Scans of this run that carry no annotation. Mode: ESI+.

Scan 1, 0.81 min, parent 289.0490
56.9653|5
84.9598|7
90.9768|4
174.0224|5
192.0332|12
206.0489|3
215.0491|7
217.0651|20
233.0592|3
235.0753|10
237.9081|3
243.0434|8
244.0273|2
261.0544|100
262.0583|5
279.0648|37
280.0674|2
289.0487|2

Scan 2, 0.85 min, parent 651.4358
87.8837|4
153.1329|4
217.0645|6
261.0540|100
262.0574|6
279.0653|26
299.1667|5
316.0619|5
402.1160|5
430.1109|6
447.1349|66
448.1330|7
529.7825|4
557.6507|5

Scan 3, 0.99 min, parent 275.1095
84.9598|14
87.8624|3
94.0598|3
102.9705|3
130.0498|6
139.9822|5
149.0366|3
165.9975|3
176.9387|4
204.9315|4
210.9512|7
217.1035|6
230.0266|3
232.9289|24
250.9380|13
275.1096|100

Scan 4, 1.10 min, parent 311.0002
127.0937|4
165.7936|4
175.0342|5
178.0172|21
180.0333|21
196.0275|20
198.0433|9
206.0125|9
224.0230|100
242.0345|25
269.9749|6
287.9843|97
288.9286|16
305.9947|39

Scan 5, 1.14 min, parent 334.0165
56.9653|5
76.9963|2
84.0809|4
127.1142|2
129.9625|2
130.0864|4
147.1130|14
149.0592|3
167.1096|2
178.0181|13
180.0327|16
188.0709|3
196.0282|20
198.0432|10
203.1436|2
206.0126|15
224.0233|88
242.0346|19
269.9741|9
287.9843|100
288.9865|4
305.9951|34
311.0002|4

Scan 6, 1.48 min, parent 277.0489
56.9651|4
68.9949|3
90.0129|4
130.0497|4
192.0328|17
197.8920|4
202.9549|5
204.9333|8
210.0440|67
211.0476|6
213.9232|7
222.9449|6
228.0544|9
236.0232|65
253.8806|6
254.0335|100
255.0393|5

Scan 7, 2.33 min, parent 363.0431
84.9596|7
180.0443|6
186.0523|11
198.0552|5
208.0393|26
226.0500|13
271.0859|4
317.0358|8
335.0479|30
336.0517|4
353.0594|100
354.0607|7
363.0437|51

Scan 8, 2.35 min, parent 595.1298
107.1412|2
107.9845|2
173.0900|3
217.9831|3
237.1113|3
279.0902|11
284.2904|3
317.0468|100
318.0501|4
323.0542|3
335.0483|3
371.0714|4
485.3028|12

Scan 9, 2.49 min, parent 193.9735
58.0656|30
107.0493|4
135.0440|100
170.9728|2

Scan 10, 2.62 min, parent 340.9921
58.9354|4
82.1143|4
84.0811|5
87.0677|4
90.9769|10
164.0702|5
204.9348|6
211.0341|100
262.9235|4
276.9547|9
312.9967|50

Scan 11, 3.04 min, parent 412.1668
191.0488|18
192.0565|38
240.1347|3
309.1032|5
325.0978|100
326.1007|13
338.1292|13
353.1546|4
368.1785|3
412.1673|10

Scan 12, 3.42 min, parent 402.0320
191.1427|2
213.0066|4
299.0587|16
300.0616|2
317.0691|10
333.0653|3
361.0053|23
379.0162|100
380.0192|8
397.0268|6
402.0323|3

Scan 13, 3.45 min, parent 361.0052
213.0077|9
265.0833|100
299.0587|67
317.0700|36
333.0656|9
361.0060|49

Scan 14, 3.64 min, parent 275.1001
58.9609|3
70.0659|4
84.0944|3
84.9598|8
99.9867|13
117.9979|7
121.0648|5
130.1653|3
139.0477|19
149.0600|19
176.9387|6
204.9333|5
207.0335|7
210.9513|34
211.0287|5
224.8434|4
228.9615|16
232.9283|16
243.0990|8
250.9389|15
275.0998|100

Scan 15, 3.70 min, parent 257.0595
56.9653|6
84.9598|4
89.0596|5
133.0857|3
140.0682|15
176.9379|4
193.0169|9
204.9333|4
211.0278|100
212.0309|3
229.0385|47
232.9282|7
234.0453|6
250.9385|7

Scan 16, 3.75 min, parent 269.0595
56.9652|6
67.0545|4
89.0417|4
107.0851|5
109.1011|4
151.1130|6
174.0215|4
228.0326|5
233.1916|5
236.1425|5
246.0436|100
251.1980|5
264.0533|29

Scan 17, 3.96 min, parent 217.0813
61.9071|3
62.9821|8
80.9481|19
83.0495|3
84.9600|4
90.9771|4
119.0491|15
157.0260|15
170.8684|4
175.1124|8
176.9724|6
202.1234|3
215.0509|4
217.0813|100

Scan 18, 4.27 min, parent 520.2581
142.9082|4
148.0036|34
219.1820|4
287.2888|4
297.7473|4
397.2069|9
415.2165|19
433.2266|41
434.2226|6
436.9853|5
451.2336|37
469.2487|5
479.2310|41
497.2427|100
498.2454|18
520.2656|9

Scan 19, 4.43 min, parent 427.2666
76.9237|1
90.9764|2
187.0973|2
209.1178|14
210.1202|2
232.9280|8
250.9387|8
251.1270|3
336.8876|2
427.2666|100

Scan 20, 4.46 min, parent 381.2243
80.9478|9
99.0437|6
213.2173|5
381.2224|100

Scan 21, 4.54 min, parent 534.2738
64.9780|3
73.9760|3
140.0680|5
144.8726|3
170.9189|3
220.8828|4
262.9234|16
393.2076|4
411.2199|7
429.2322|25
447.2428|62
448.2466|7
465.2523|100
466.2548|14
483.2661|4
511.2557|5
516.5955|4

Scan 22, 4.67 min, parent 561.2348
326.3148|2
431.2220|3
431.2774|69
432.2802|11
469.2182|3
515.2294|100
516.2338|16

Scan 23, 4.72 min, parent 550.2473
63.9770|6
64.9779|6
96.9245|6
109.1016|14
156.9713|6
159.1181|7
187.0975|15
283.3196|7
381.3135|49
399.3279|59
409.1831|16
417.3377|30
427.1950|50
445.2052|100
463.2163|11
509.2188|84
509.2831|7
510.2249|12

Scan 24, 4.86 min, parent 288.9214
90.9767|100
113.0597|18
114.0630|12
220.9347|24

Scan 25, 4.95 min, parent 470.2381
59.0497|3
61.0401|10
95.0855|3
105.0701|3
107.0855|4
119.0854|3
121.1017|3
133.1009|3
145.1011|3
149.0237|7
159.1171|8
199.1476|3
201.1120|21
207.0653|3
213.1636|7
245.1539|3
319.2423|4
337.2529|4
338.2560|8
355.2634|100
356.2667|64
356.3080|3
357.2683|6
373.2744|25
374.2787|18
435.2472|3
456.2444|15
456.7479|3

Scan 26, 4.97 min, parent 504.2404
174.1277|10
389.1581|3
405.1519|2
407.1659|16
409.1824|100
410.1863|16
423.1664|2
425.1779|8
427.1932|81
428.1957|10
445.2039|41
446.2055|8
463.1486|2
463.2146|75
464.2172|15
481.2249|12
497.9719|2

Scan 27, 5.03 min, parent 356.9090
90.9767|100
105.0698|2
109.1013|2
129.0837|2
158.9637|2
217.2757|2
220.9131|3
220.9346|64
262.9220|2
288.9219|19

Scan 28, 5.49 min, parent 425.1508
86.0966|2
90.9768|100
158.9640|3
166.1003|2
187.0978|2
220.9350|57
288.9224|26
425.1459|30

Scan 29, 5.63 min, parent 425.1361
90.9767|100
107.9668|2
124.9375|16
127.9805|2
142.9477|14
158.9653|2
220.9348|70
221.9396|2
283.1832|3
288.9218|38
425.1362|20

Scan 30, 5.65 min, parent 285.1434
59.9669|3
62.9822|100
80.9480|19
90.9769|4
104.9922|14
109.1012|4
115.9941|3
119.0493|15
119.0862|4
128.0434|4
249.1844|4
262.9277|4
285.1434|98

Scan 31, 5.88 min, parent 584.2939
50.0798|5
104.1069|100
127.1711|6
145.1233|7
146.9817|8
188.0784|8
208.2505|7
217.9033|8
457.2328|35
516.3077|17

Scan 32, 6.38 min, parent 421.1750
80.9478|7
86.0963|11
90.9767|11
95.0865|3
216.9232|3
335.1660|6
379.3000|3
421.1757|100

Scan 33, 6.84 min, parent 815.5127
86.0965|14
124.9997|6
146.9820|4
184.0734|100
185.0767|14
186.0780|3

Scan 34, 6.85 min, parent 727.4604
86.0965|12
89.0599|2
124.9999|3
184.0733|100
199.0949|3
499.3120|2
727.4609|52

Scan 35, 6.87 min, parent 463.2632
104.9923|100
111.0417|2
116.9925|9
127.0365|3
135.0033|10
184.0733|37
414.9571|2

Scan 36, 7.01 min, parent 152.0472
58.0656|16
59.0734|30
78.9991|2
79.0179|2
87.0041|11
88.0043|40
88.0232|15
89.0020|9
97.0096|40
98.0072|5
100.0143|9
100.0241|6
105.0032|4
106.0148|1
111.0203|11
112.0179|1
113.9636|4
115.9640|10
116.9719|2
118.0347|2
128.0193|10
129.0203|4
129.9789|1
130.0165|1
131.9738|3
133.9749|7
138.9801|6
152.0473|100

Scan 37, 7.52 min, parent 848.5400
51.9768|2
57.0704|3
71.0732|2
81.0704|3
86.0966|47
95.0858|3
124.9997|3
146.9820|51
162.9556|3
184.0734|100
185.0774|5
213.2432|3
337.6841|3
502.3377|3
597.4809|3

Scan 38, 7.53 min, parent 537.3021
63.0368|4
90.9767|9
104.1070|10
104.9925|100
170.0542|6
221.2005|5
329.2422|28
343.2605|10
371.2570|18
397.1244|6
499.1509|6

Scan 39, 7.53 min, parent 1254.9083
57.0702|3
62.0665|2
67.0544|4
71.0732|3
81.0700|3
86.0966|47
87.0999|2
95.0857|4
146.9819|100
184.0735|4
264.0889|3
334.8304|3
501.4086|3
620.5575|3
625.5137|14
673.5309|4
726.8976|3
808.5909|6

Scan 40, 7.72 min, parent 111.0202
56.9654|2
57.9352|2
77.9989|2
87.0042|48
88.0044|100
89.0020|15
96.0094|6
97.0097|78
98.0073|14
106.0149|5

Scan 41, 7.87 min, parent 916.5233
57.0705|3
71.0733|3
71.0858|3
81.0703|5
86.0965|38
95.0858|4
146.9819|100
209.8431|2
300.8095|3
437.3383|3
469.8751|3
505.9972|3
575.5025|3
597.4866|14
719.6782|3
721.4741|4
780.5475|5
831.6091|3
834.8022|3

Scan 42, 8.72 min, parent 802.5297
60.0813|2
86.0966|23
95.0858|2
124.9997|5
146.9818|19
184.0734|100
185.0769|9
619.4704|3
620.4739|2

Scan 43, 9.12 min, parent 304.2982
51.9320|4
60.0356|4
80.0497|19
89.0003|4
112.8712|4
219.7425|5
304.2989|100
